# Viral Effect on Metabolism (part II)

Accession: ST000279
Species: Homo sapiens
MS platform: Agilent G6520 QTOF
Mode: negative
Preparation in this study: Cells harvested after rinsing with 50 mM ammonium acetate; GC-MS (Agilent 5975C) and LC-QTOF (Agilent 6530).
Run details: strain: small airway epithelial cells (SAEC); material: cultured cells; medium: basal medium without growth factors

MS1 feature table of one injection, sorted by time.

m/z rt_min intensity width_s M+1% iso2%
322.073 9.57 1.4e3 17 - -
933.125 9.58 2.3e3 24 42 51
931.127 9.58 1.9e3 32 - -
891.141 9.58 1.3e3 36 - -
115.023 9.60 1.7e3 67 - -
275.051 9.60 1.3e3 11 - -
251.067 9.60 1.3e3 9 - -
991.083 9.60 1.0e3 29 - -
1135.249 9.62 2.4e3 21 43 35
374.989 9.63 2.7e3 17 - -
1010.026 9.63 1.8e3 45 33 -
146.982 9.63 1.5e3 17 - -
729.240 9.63 1.4e3 15 - -
185.993 9.63 1.4e3 18 - -
889.141 9.63 1.3e3 33 - -
377.049 9.65 2.2e3 23 - -
376.987 9.65 2.0e3 16 - -
318.037 9.65 1.3e3 17 - -
1193.205 9.65 1.2e3 16 - -
447.177 9.65 1.2e3 16 - -
333.003 9.65 1.2e3 17 - -
1133.249 9.67 2.4e3 25 - -
446.071 9.67 1.0e3 10 - -
171.027 9.68 2.6e3 17 - -
231.060 9.68 1.0e3 12 - -
89.024 9.70 1.9e3 20 - -
635.070 9.70 1.3e3 12 - -
401.017 9.70 1.3e3 26 - -
1011.323 9.70 1.1e3 62 - -
593.079 9.70 9.9e2 8 - -
223.019 9.70 9.8e2 36 - -
371.085 9.73 2.8e3 15 - -
359.025 9.73 1.7e3 7 - -
422.997 9.73 1.3e3 8 - -
609.187 9.73 1.3e3 12 - -
380.990 9.73 9.9e2 6 - -
837.191 9.75 2.4e3 27 38 59
1034.307 9.77 2.4e3 65 - -
419.074 9.77 1.4e3 7 - -
436.125 9.77 1.3e3 44 - -
236.075 9.77 1.2e3 6 - -
175.162 9.77 1.2e3 33 - -
201.034 9.77 1.2e3 18 - -
1170.460 9.77 1.1e3 42 79 -
661.096 9.78 2.0e3 23 - -
931.361 9.78 1.6e3 47 57 -
685.128 9.80 1.2e3 5 - -
174.106 9.80 1.2e3 60 - -
1169.460 9.82 1.9e3 43 - -
997.350 9.83 2.2e3 61 - -
286.102 9.83 1.7e3 161 - -
262.073 9.83 1.3e3 24 - -
129.090 9.83 1.1e3 48 - -
301.073 9.83 9.9e2 7 - -
116.966 9.85 2.3e3 31 - -
425.057 9.87 1.3e3 11 - -
456.195 9.87 1.2e3 15 - -
911.380 9.87 1.0e3 36 - -
269.247 9.88 1.2e3 59 - -
921.179 9.88 1.1e3 22 - -
433.283 9.88 1.1e3 15 - -
178.056 9.90 1.5e3 30 - -
715.246 9.90 1.3e3 40 - -
130.043 9.90 1.0e3 6 - -
359.031 9.92 2.1e3 28 - -
455.166 9.92 2.1e3 45 - -
522.282 9.92 1.7e3 18 - -
761.249 9.92 1.6e3 66 - -
693.268 9.93 2.2e3 40 38 -
301.066 9.93 1.3e3 19 - -
390.114 9.93 1.1e3 11 - -
235.179 9.95 1.5e3 24 - -
405.137 9.95 1.3e3 21 - -
1097.271 9.95 1.1e3 38 - -
479.181 9.97 1.7e3 21 - -
258.056 9.97 1.5e3 20 - -
419.238 9.97 1.0e3 21 - -
325.184 9.97 9.9e2 27 - -
782.237 9.97 9.8e2 16 - -
782.232 9.98 1.3e3 29 - -
322.078 10.00 1.6e3 22 - -
255.106 10.02 2.3e3 59 - -
235.182 10.02 1.5e3 8 - -
129.087 10.02 1.2e3 9 - -
217.003 10.02 1.1e3 21 - -
241.091 10.03 2.0e3 64 - -
908.273 10.05 1.8e3 29 - -
627.114 10.05 1.2e3 17 - -
219.081 10.07 1.4e3 25 - -
281.098 10.08 1.2e3 35 - -
269.246 10.10 1.0e3 70 - -
434.187 10.12 1.4e3 42 - -
953.348 10.12 1.4e3 36 - -
597.136 10.12 1.2e3 23 - -
172.005 10.12 1.1e3 48 - -
236.076 10.13 1.6e3 26 - -
1021.331 10.13 1.6e3 62 - -
322.082 10.13 1.5e3 12 - -
233.047 10.13 1.5e3 29 - -
456.199 10.13 1.4e3 18 - -
